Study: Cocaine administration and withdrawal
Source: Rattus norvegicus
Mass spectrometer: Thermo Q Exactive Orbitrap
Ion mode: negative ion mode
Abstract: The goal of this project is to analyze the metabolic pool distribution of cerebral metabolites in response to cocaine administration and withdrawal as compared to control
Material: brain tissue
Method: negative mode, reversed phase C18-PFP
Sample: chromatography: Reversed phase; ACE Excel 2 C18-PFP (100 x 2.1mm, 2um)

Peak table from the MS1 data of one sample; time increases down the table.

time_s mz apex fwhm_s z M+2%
308 392.4 2.2e4 3 - -
308 498.4 2.1e4 3 1 -
308 288.2 1.4e4 2 - -
308 951.2 1.4e4 2 - -
308 229.1 1.2e4 2 - -
308 740.1 9.2e3 2 - -
308 975.3 8.3e3 6 1 -
308 807.2 7.4e3 5 - -
308 354.3 6.9e3 2 - -
308 421.0 6.4e3 2 - -
308 420.4 6.0e3 13 - -
308 493.0 1.4e4 2 - -
308 997.3 7.8e3 2 - -
308 744.0 6.9e3 4 - -
308 762.4 6.9e3 3 - -
308 963.3 6.7e3 4 - -
308 236.2 5.8e3 2 - -
309 701.1 2.0e4 2 1 -
309 235.2 1.7e4 5 - -
309 408.4 1.7e4 2 - -
309 784.8 1.7e4 4 - -
309 304.3 1.1e4 4 - -
309 416.3 9.5e3 7 - -
309 715.4 9.3e3 3 - -
309 612.4 8.9e3 5 - -
309 539.3 8.6e3 2 - -
309 563.4 7.8e3 5 - -
309 380.3 7.5e3 3 - -
309 733.1 7.0e3 2 - -
309 673.4 6.2e3 4 - -
309 111.0 6.0e3 4 - -
309 402.2 2.1e4 3 - -
309 475.1 1.6e4 4 - -
309 803.1 1.5e4 4 - -
309 184.1 1.4e4 22 - -
309 496.4 1.0e4 3 - -
309 458.2 9.4e3 3 - -
309 564.4 6.3e3 5 - -
309 307.3 6.0e3 11 - -
309 506.1 1.5e4 2 - -
309 948.8 1.1e4 2 - -
309 817.4 1.1e4 2 - -
309 497.2 1.0e4 2 - -
309 926.4 9.9e3 3 - -
309 693.6 8.1e3 3 - -
309 510.3 8.1e3 3 - -
309 656.3 8.0e3 2 - -
309 526.5 6.8e3 7 - -
310 886.3 2.6e4 2 - -
310 470.8 1.8e4 2 - -
310 203.1 1.5e4 2 - -
310 764.1 1.3e4 3 - -
310 870.4 1.3e4 2 - -
310 479.3 1.3e4 9 - -
310 352.5 1.2e4 2 - -
310 992.2 1.1e4 2 - -
310 986.8 1.1e4 3 - -
310 633.3 9.6e3 3 - -
310 758.8 8.9e3 6 - -
310 524.1 8.6e3 2 - -
310 793.0 8.6e3 3 - -
310 982.2 8.4e3 2 - -
310 977.2 8.3e3 2 - -
310 275.2 8.1e3 3 - -
310 580.4 7.7e3 4 - -
310 169.1 7.5e3 4 - -
310 85.1 7.3e3 3 - -
310 219.2 7.3e3 7 - -
310 690.2 7.2e3 4 - -
310 422.4 6.7e3 4 - -
310 472.2 6.2e3 2 - -
310 832.7 1.7e4 2 - -
310 343.2 1.6e4 4 - -
310 727.1 1.6e4 3 - -
310 748.3 1.4e4 2 - -
310 443.3 1.1e4 2 - -
310 842.5 1.0e4 3 - -
310 459.4 9.9e3 3 - -
310 802.1 8.3e3 5 - -
310 788.7 8.0e3 3 - -
310 844.4 7.3e3 4 - -
310 909.2 5.8e3 4 1 -
311 263.2 2.4e4 2 - -
311 705.2 2.3e4 2 1 -
311 434.3 6.1e3 3 - -
311 530.4 5.8e3 2 - -
311 285.2 3.2e4 2 - -
311 359.3 2.9e4 2 - -
311 427.4 1.4e4 2 - -
311 770.9 1.3e4 4 - -
311 384.3 1.3e4 2 - -
311 417.2 1.2e4 4 - -
311 428.2 1.2e4 1 - -
311 632.4 1.0e4 3 - -
311 671.9 9.0e3 6 - -
311 340.4 8.8e3 6 - -
311 481.3 8.4e3 5 - -
311 861.0 7.5e3 4 - -
311 742.9 6.5e3 5 - -
311 489.4 6.3e3 6 - -
311 206.7 6.2e3 4 - -
311 406.3 6.0e3 3 - -
311 339.3 2.1e4 12 - -
311 444.6 1.8e4 3 - -
311 370.3 1.5e4 4 - -
311 388.2 1.1e4 4 - -
311 262.2 9.7e3 3 - -
311 649.3 8.6e3 2 - -
311 161.1 8.4e3 3 - -
311 453.3 8.0e3 4 - -
311 867.4 7.9e3 3 - -
311 962.3 7.8e3 3 - -
311 377.2 7.2e3 4 - -
311 754.0 7.2e3 4 - -
311 751.7 6.8e3 2 - -
311 874.4 6.4e3 3 1 -
312 799.7 1.3e4 4 - -
312 721.5 7.8e3 8 - -
312 198.1 7.0e3 3 - -
312 438.4 6.7e3 3 - -
312 264.3 5.9e3 3 - -
312 277.2 2.6e4 2 1 -
312 861.8 1.8e4 3 - -
312 541.2 1.8e4 3 - -
312 950.9 1.7e4 5 - -
312 387.1 1.6e4 2 - -
312 821.7 8.1e3 3 - -
312 815.7 7.5e3 3 - -
312 500.2 7.1e3 3 - -
312 512.3 7.0e3 3 - -
312 771.9 7.0e3 2 - -
312 848.8 6.8e3 7 - -
312 977.9 6.4e3 3 - -
312 836.3 6.0e3 3 - -
312 485.4 6.0e3 5 - -
313 403.2 2.8e4 3 - -
313 461.3 2.6e4 2 1 -
313 243.2 1.5e4 3 - -
313 565.3 1.2e4 7 - -
313 541.4 1.1e4 2 - -
313 454.5 8.7e3 4 - -
313 315.2 7.9e3 8 - -
313 876.0 7.3e3 3 - -
313 869.4 7.2e3 4 - -
313 806.2 6.6e3 2 - -
313 877.0 6.5e3 9 - -
313 629.4 6.2e3 4 - -
313 329.3 1.7e4 5 - -
313 897.3 1.4e4 2 1 -
313 313.3 1.4e4 2 - -
313 429.3 1.1e4 4 - -
313 307.2 9.8e3 2 - -
313 583.5 9.7e3 3 - -
313 551.4 9.6e3 7 - -
313 306.2 9.3e3 4 - -
313 582.1 9.2e3 4 - -
313 365.2 8.9e3 2 - -
313 757.7 8.8e3 2 - -
313 158.1 8.4e3 2 - -
313 644.5 7.7e3 5 - -
313 638.7 7.0e3 2 - -
313 484.4 6.6e3 7 - -
313 491.2 5.8e3 3 - -
314 381.0 2.9e4 2 - -
314 834.1 2.8e4 6 - -
314 685.3 2.5e4 2 - -
314 940.1 1.9e4 7 - -
314 457.4 1.8e4 2 - -
314 606.1 1.4e4 2 - -
314 714.5 1.3e4 4 - -
314 473.3 1.2e4 5 - -
314 585.5 1.2e4 3 - -
314 895.4 1.1e4 4 1 -
314 373.2 1.1e4 4 - -
314 238.2 1.0e4 3 - -
314 944.5 9.8e3 4 - -
314 957.9 8.9e3 2 - -
314 469.1 8.9e3 2 - -
314 797.3 8.7e3 2 - -
314 814.0 8.5e3 4 - -
314 795.3 8.0e3 3 - -
314 725.4 8.0e3 2 - -
314 817.0 7.0e3 6 1 -
314 474.9 3.2e4 2 - -
314 498.2 3.2e4 3 1 -
314 435.3 2.9e4 2 - -
314 436.4 2.3e4 2 1 -
314 414.6 1.8e4 6 1 -
314 879.4 1.7e4 4 - -
314 526.4 1.4e4 2 - -
314 889.0 1.4e4 3 - -
314 938.1 1.4e4 3 - -
314 821.1 1.2e4 2 - -
314 367.2 1.0e4 4 - -
314 516.3 9.1e3 2 - -
314 480.3 8.9e3 6 - -
314 577.4 8.8e3 2 - -
314 165.1 8.6e3 4 - -
314 411.3 8.2e3 5 - -
314 951.3 2.6e4 7 - -
